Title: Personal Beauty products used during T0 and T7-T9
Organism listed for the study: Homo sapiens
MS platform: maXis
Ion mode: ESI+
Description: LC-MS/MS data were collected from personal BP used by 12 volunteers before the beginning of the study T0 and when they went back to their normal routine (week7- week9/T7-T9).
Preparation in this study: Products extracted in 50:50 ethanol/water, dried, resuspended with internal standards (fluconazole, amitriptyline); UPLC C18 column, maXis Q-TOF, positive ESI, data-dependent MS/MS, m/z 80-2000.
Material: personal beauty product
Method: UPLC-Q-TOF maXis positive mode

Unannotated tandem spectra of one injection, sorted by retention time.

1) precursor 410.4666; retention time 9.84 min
| m/z | rel. int. |
|---|---|
| 90.976 | 79 |
| 106.971 | 100 |
| 117.088 | 90 |
| 119.073 | 98 |
| 140.075 | 81 |
| 173.163 | 79 |
| 216.923 | 76 |
| 239.992 | 97 |
| 240.899 | 76 |
| 243.290 | 76 |
| 283.886 | 75 |
| 346.169 | 68 |
| 371.185 | 84 |
| 381.827 | 70 |

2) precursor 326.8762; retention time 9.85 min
| m/z | rel. int. |
|---|---|
| 90.975 | 86 |
| 116.976 | 54 |
| 158.963 | 100 |
| 184.001 | 41 |
| 187.004 | 43 |
| 194.874 | 39 |
| 209.155 | 39 |
| 215.896 | 39 |
| 225.231 | 42 |
| 233.902 | 76 |
| 255.906 | 46 |
| 259.925 | 43 |
| 261.891 | 61 |
| 263.892 | 39 |

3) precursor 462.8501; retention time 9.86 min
| m/z | rel. int. |
|---|---|
| 90.975 | 63 |
| 98.980 | 60 |
| 158.963 | 71 |
| 158.986 | 62 |
| 173.074 | 50 |
| 183.209 | 41 |
| 185.891 | 39 |
| 218.004 | 33 |
| 226.955 | 100 |
| 284.815 | 37 |
| 337.152 | 34 |
| 398.416 | 38 |
| 415.938 | 44 |
| 433.269 | 45 |

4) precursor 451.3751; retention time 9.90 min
| m/z | rel. int. |
|---|---|
| 90.978 | 11 |
| 184.885 | 11 |
| 201.210 | 15 |
| 216.923 | 13 |
| 218.923 | 9 |
| 311.154 | 8 |
| 336.802 | 10 |
| 336.853 | 9 |
| 382.756 | 8 |
| 391.770 | 8 |
| 413.262 | 8 |
| 449.202 | 9 |
| 449.246 | 9 |
| 451.375 | 100 |

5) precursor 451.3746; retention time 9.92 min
| m/z | rel. int. |
|---|---|
| 90.976 | 5 |
| 147.997 | 6 |
| 162.912 | 7 |
| 216.923 | 7 |
| 226.947 | 5 |
| 234.953 | 4 |
| 284.915 | 4 |
| 316.287 | 5 |
| 339.858 | 7 |
| 359.967 | 5 |
| 385.901 | 6 |
| 428.762 | 6 |
| 449.281 | 4 |
| 451.375 | 100 |

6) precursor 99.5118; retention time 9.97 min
| m/z | rel. int. |
|---|---|
| 74.937 | 8 |
| 78.000 | 5 |
| 78.997 | 15 |
| 79.016 | 29 |
| 79.996 | 8 |
| 87.002 | 13 |
| 88.003 | 52 |
| 88.023 | 44 |
| 89.002 | 13 |
| 96.008 | 15 |
| 97.008 | 100 |
| 97.028 | 27 |
| 98.006 | 30 |

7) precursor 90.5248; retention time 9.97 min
| m/z | rel. int. |
|---|---|
| 75.006 | 5 |
| 79.016 | 48 |
| 80.996 | 9 |
| 87.002 | 6 |
| 88.002 | 15 |
| 88.022 | 100 |
| 89.001 | 17 |
| 89.019 | 7 |

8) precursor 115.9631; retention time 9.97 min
| m/z | rel. int. |
|---|---|
| 74.939 | 41 |
| 75.028 | 15 |
| 93.971 | 51 |
| 115.961 | 100 |

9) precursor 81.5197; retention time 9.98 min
| m/z | rel. int. |
|---|---|
| 75.797 | 5 |
| 79.017 | 100 |
| 79.519 | 32 |

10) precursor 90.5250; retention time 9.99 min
| m/z | rel. int. |
|---|---|
| 78.994 | 8 |
| 79.016 | 72 |
| 79.055 | 7 |
| 79.071 | 4 |
| 86.118 | 16 |
| 87.003 | 43 |
| 87.932 | 5 |
| 88.022 | 100 |
| 89.005 | 23 |

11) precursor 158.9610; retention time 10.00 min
| m/z | rel. int. |
|---|---|
| 89.942 | 19 |
| 90.945 | 23 |
| 97.967 | 94 |
| 111.969 | 28 |
| 113.962 | 52 |
| 115.965 | 18 |
| 128.950 | 32 |
| 135.964 | 18 |
| 141.958 | 100 |
| 143.078 | 17 |
| 143.959 | 17 |
| 146.962 | 20 |
| 148.974 | 28 |
| 156.976 | 21 |

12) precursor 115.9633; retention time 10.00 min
| m/z | rel. int. |
|---|---|
| 85.946 | 47 |
| 88.934 | 48 |
| 105.008 | 20 |
| 113.963 | 40 |
| 115.963 | 100 |
